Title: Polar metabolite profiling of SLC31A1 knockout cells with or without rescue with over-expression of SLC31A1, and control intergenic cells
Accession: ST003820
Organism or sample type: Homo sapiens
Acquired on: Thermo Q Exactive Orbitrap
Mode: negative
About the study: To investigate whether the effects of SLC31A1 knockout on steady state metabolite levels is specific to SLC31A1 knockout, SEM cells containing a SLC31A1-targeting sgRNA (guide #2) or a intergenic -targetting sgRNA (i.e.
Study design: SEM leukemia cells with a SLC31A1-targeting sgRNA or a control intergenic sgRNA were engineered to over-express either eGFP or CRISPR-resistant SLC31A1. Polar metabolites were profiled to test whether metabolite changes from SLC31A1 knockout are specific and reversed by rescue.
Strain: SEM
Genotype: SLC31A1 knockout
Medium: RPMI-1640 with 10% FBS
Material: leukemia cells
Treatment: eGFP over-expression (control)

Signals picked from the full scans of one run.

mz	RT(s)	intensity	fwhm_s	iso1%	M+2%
338.958	218	2.7e7	33	-	-
520.964	219	1.0e7	13	20	15
186.957	220	1.8e7	43	9	-
294.960	220	7.2e6	40	16	7
430.928	220	4.2e6	26	-	-
184.961	223	2.1e8	46	6	-
154.963	223	8.5e7	46	7	8
292.965	223	5.6e7	39	12	-
382.948	223	1.7e7	33	15	13
124.994	223	1.3e7	22	-	-
289.954	223	6.8e6	34	-	-
82.996	223	3.7e6	27	-	-
228.951	225	4.2e7	13	-	-
291.957	225	5.1e6	35	-	-
230.947	226	4.4e6	36	-	-
822.910	228	1.1e7	35	42	26
139.989	228	9.1e6	10	-	-
229.959	229	1.2e7	48	-	-
122.991	231	6.0e7	21	-	-
416.947	233	4.8e6	30	-	-
277.944	233	4.5e6	7	-	-
167.005	233	4.2e6	10	-	-
153.993	234	1.5e7	19	-	-
185.969	236	9.1e6	119	-	-
117.019	237	5.4e6	10	-	-
122.991	241	6.7e7	8	-	-
107.991	241	1.9e7	81	-	-
174.002	241	4.2e6	11	-	-
153.993	242	1.5e7	6	-	-
275.972	242	5.8e6	75	-	-
154.996	242	4.4e6	6	-	-
394.944	244	1.5e7	27	-	-
124.994	245	1.4e7	41	-	-
394.931	245	7.8e6	21	-	-
164.018	245	5.5e6	67	-	-
139.989	247	2.2e7	16	8	-
153.993	248	1.7e7	5	-	-
135.986	250	8.8e6	92	-	-
152.989	252	3.0e8	119	-	-
122.991	252	8.3e7	27	-	-
